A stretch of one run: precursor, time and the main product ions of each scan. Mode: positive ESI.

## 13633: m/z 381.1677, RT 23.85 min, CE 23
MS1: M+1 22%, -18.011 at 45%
BIG PEAKS, >30% | 381.167
SMALL PEAKS, <10% | 212.971,140.114,318.984,365.382,262.064

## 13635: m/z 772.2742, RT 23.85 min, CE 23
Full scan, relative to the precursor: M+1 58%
BIG PEAKS, >30% | 223.186,88.978,116.991,686.613

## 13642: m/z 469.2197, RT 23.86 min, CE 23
BIG PEAKS, >30% | 469.217
MID-SIZE PEAKS, 10-30% | 398.473,374.329,61.995

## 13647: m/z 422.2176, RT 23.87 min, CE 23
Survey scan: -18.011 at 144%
BIG PEAKS, >30% | 189.986,127.067,50.067,219.065,160.832,119.092,54.895

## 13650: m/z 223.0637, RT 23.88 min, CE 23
BIG PEAKS, >30% | 223.064
MID-SIZE PEAKS, 10-30% | 77.993,194.068

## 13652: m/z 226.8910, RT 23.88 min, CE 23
BIG PEAKS, >30% | 112.964,98.108,64.996,110.058,112.102,82.869,154.836

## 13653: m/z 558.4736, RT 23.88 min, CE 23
BIG PEAKS, >30% | 222.720,352.719

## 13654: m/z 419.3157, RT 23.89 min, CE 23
BIG PEAKS, >30% | 89.035,282.905,53.928,68.937,112.015,51.075

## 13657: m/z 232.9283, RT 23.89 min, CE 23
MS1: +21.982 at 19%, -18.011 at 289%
BIG PEAKS, >30% | 232.929,202.066,167.014,152.141,100.037

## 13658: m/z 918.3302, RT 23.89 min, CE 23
BIG PEAKS, >30% | 334.177,403.962,107.967,533.168,652.381,358.911,184.088

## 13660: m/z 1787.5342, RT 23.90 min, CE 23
BIG PEAKS, >30% | 527.013,780.719,183.291,501.871,332.705,628.487,242.838,709.847,267.834

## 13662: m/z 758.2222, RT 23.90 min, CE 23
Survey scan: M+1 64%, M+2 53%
BIG PEAKS, >30% | 299.062,429.089,503.107,355.070,415.036,359.028
MID-SIZE PEAKS, 10-30% | 281.051,239.095,221.085,149.045
SMALL PEAKS, <10% | 295.103,225.043,341.019,167.056,758.223,429.124,107.967,369.122

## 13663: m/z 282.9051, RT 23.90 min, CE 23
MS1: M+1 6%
BIG PEAKS, >30% | 178.076,71.991,141.031

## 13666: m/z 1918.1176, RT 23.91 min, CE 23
BIG PEAKS, >30% | 1494.882,1914.485,417.640,1270.670,451.319,252.098,443.171,551.686,566.629,545.055,559.345,647.712,153.348,176.704

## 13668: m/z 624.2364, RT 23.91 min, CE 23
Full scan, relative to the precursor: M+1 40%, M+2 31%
BIG PEAKS, >30% | 239.096,376.395,278.290,154.975,92.004,70.996,604.766

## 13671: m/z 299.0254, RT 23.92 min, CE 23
BIG PEAKS, >30% | 203.009,58.007

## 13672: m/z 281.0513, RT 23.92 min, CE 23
BIG PEAKS, >30% | 281.051,174.306,89.362,164.496,80.557,68.207,128.985,82.249,75.521

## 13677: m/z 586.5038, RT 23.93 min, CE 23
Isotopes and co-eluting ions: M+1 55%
BIG PEAKS, >30% | 432.673,379.175,412.101,169.109,82.913

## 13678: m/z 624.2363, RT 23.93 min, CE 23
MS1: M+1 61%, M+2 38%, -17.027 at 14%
BIG PEAKS, >30% | 236.915,159.875,206.083,418.688,82.073,537.317

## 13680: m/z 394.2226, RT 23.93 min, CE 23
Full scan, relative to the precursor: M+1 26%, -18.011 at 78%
BIG PEAKS, >30% | 175.173,283.175,86.991,85.035,125.843,76.042,97.899,95.080,152.872

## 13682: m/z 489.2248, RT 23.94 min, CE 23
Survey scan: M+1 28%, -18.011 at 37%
BIG PEAKS, >30% | 489.225
MID-SIZE PEAKS, 10-30% | 202.065,460.996
SMALL PEAKS, <10% | 464.442,147.989,430.339,375.929,295.086

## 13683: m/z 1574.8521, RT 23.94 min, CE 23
BIG PEAKS, >30% | 202.089,806.961,1203.650,830.419,336.700,312.599,232.184,481.493

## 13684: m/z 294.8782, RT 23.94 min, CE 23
BIG PEAKS, >30% | 102.897,220.009,164.920,155.198,155.801,217.059,88.978

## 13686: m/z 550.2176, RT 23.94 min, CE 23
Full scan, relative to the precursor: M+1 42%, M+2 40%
BIG PEAKS, >30% | 377.383,433.829,114.986,103.109,205.882,143.123,150.968,255.136,406.436

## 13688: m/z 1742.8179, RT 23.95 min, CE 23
BIG PEAKS, >30% | 1270.605,1507.773,1357.353,250.948,197.466,1260.761,720.875,1131.525,234.901,230.129,911.704,477.297,163.809

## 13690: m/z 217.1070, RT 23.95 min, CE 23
BIG PEAKS, >30% | 217.107,155.071
MID-SIZE PEAKS, 10-30% | 89.057

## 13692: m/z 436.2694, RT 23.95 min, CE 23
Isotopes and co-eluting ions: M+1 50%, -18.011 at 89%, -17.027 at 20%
BIG PEAKS, >30% | 369.366,190.193,305.228,134.026,152.827

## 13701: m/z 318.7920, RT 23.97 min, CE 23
BIG PEAKS, >30% | 84.043,73.763,106.639,65.556,120.522,145.338,73.404,252.481,77.261,71.145,51.821

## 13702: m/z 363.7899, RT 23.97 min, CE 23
BIG PEAKS, >30% | 177.011,258.898

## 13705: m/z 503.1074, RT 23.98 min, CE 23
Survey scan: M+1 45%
BIG PEAKS, >30% | 299.061,415.037,281.050,438.770,167.056,221.938,344.976,275.789,111.888,149.045,159.850

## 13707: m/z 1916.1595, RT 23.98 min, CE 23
BIG PEAKS, >30% | 1743.140,762.415,968.287,1588.913,190.476,358.894,512.845,332.568,606.099,307.730,268.010,326.116

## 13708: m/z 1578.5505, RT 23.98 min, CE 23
BIG PEAKS, >30% | 1291.385,1234.439,227.325,252.535,1319.381,307.665,241.620,246.853

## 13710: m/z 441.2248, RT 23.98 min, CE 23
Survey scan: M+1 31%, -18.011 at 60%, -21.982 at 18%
BIG PEAKS, >30% | 441.225
SMALL PEAKS, <10% | 382.960,344.187,325.329

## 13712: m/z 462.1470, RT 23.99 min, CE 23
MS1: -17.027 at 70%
BIG PEAKS, >30% | 187.891,354.240,66.916,251.925,121.933,141.945

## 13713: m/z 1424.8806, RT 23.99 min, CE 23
BIG PEAKS, >30% | 703.101,281.857,1269.439,961.901,1052.578,610.792,811.217

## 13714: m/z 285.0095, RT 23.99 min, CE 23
BIG PEAKS, >30% | 74.308,87.384,57.175,119.615,75.610,214.758,130.730,61.466,64.494

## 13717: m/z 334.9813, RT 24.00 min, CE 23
BIG PEAKS, >30% | 205.024,137.776,114.860,56.538,131.513,165.143,55.303,57.355,119.783,55.858

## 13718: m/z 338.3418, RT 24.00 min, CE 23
BIG PEAKS, >30% | 338.340,214.844,191.071,193.207,306.866,179.810

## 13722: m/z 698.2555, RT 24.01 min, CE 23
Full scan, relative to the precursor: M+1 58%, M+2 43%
BIG PEAKS, >30% | 369.123,239.095,295.103,172.821,250.925,265.177,280.104

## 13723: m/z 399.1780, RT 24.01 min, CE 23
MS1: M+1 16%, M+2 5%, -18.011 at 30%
BIG PEAKS, >30% | 399.178
SMALL PEAKS, <10% | 104.009,87.888,57.979,235.848,100.925

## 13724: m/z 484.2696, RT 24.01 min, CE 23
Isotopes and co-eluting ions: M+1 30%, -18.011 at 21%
BIG PEAKS, >30% | 484.274,271.057,73.593,275.551,151.444,118.637,270.480,101.993

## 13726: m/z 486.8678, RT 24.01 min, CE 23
BIG PEAKS, >30% | 227.765,54.046,408.986,178.619

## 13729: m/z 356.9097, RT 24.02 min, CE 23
BIG PEAKS, >30% | 287.007,91.057,149.123,166.967,99.018

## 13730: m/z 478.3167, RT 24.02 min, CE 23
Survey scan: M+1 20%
BIG PEAKS, >30% | 216.756,109.000,58.993,468.723,466.320

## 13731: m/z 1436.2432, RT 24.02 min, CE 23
BIG PEAKS, >30% | 414.748,523.001,333.791,218.674

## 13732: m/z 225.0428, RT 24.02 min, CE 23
BIG PEAKS, >30% | 225.043
MID-SIZE PEAKS, 10-30% | 202.088,220.223,61.993,157.957

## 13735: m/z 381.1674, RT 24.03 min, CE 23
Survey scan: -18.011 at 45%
BIG PEAKS, >30% | 381.167
SMALL PEAKS, <10% | 303.191,52.127,67.316,60.868,227.649,158.727,112.744,152.263,130.456,74.916,96.186,153.484

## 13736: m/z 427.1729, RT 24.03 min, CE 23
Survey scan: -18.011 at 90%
BIG PEAKS, >30% | 427.173
MID-SIZE PEAKS, 10-30% | 217.062,169.188,82.096,196.940,178.972,122.057,130.090,395.900,191.914,148.029,315.389

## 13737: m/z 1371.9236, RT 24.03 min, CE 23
BIG PEAKS, >30% | 766.148,974.387,166.211,529.801,187.855

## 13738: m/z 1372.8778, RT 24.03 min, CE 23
BIG PEAKS, >30% | 1251.177,263.800,150.647,144.846,142.713,212.567,231.501

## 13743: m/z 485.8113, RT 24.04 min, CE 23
BIG PEAKS, >30% | 107.833,97.351,58.722,139.781,472.531,102.675,172.127,148.727,98.200,148.199,59.653

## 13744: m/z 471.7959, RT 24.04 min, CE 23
BIG PEAKS, >30% | 123.235,90.680,181.737,75.474,228.488,78.451,272.344,238.649,101.330,75.373,58.963,52.526

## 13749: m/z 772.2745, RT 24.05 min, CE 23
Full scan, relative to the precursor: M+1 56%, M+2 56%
BIG PEAKS, >30% | 369.122,704.779,430.266,698.270,166.871,760.680,653.092,420.686,221.084

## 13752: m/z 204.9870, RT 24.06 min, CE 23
BIG PEAKS, >30% | 204.987
MID-SIZE PEAKS, 10-30% | 88.978,71.920
SMALL PEAKS, <10% | 46.058

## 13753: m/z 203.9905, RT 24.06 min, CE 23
BIG PEAKS, >30% | 203.991
MID-SIZE PEAKS, 10-30% | 102.010,97.066

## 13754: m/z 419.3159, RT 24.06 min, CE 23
BIG PEAKS, >30% | 350.891,68.957,72.029,94.081,289.109,103.955

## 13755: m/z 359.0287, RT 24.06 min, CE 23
BIG PEAKS, >30% | 51.652,85.674,81.784,58.753,64.377,346.898,55.779,302.217,314.359

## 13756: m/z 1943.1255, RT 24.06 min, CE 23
BIG PEAKS, >30% | 565.648,1488.740,467.902,354.744,215.136,659.400,702.086,220.369

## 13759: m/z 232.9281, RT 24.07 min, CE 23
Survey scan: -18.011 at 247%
BIG PEAKS, >30% | 214.918

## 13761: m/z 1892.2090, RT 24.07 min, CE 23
BIG PEAKS, >30% | 905.517,177.912,513.622,203.044,330.155,194.660,187.487,833.065

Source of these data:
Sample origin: Homo sapiens
MS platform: Thermo Orbitrap Exploris 240
Study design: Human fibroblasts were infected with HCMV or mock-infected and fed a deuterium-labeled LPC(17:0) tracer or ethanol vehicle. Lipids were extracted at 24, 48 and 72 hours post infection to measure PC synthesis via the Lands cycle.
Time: 72 hours post infection
Material: cultured fibroblast cells
Treatment: mock infection
Strain: HFF-hTERT fibroblasts
Run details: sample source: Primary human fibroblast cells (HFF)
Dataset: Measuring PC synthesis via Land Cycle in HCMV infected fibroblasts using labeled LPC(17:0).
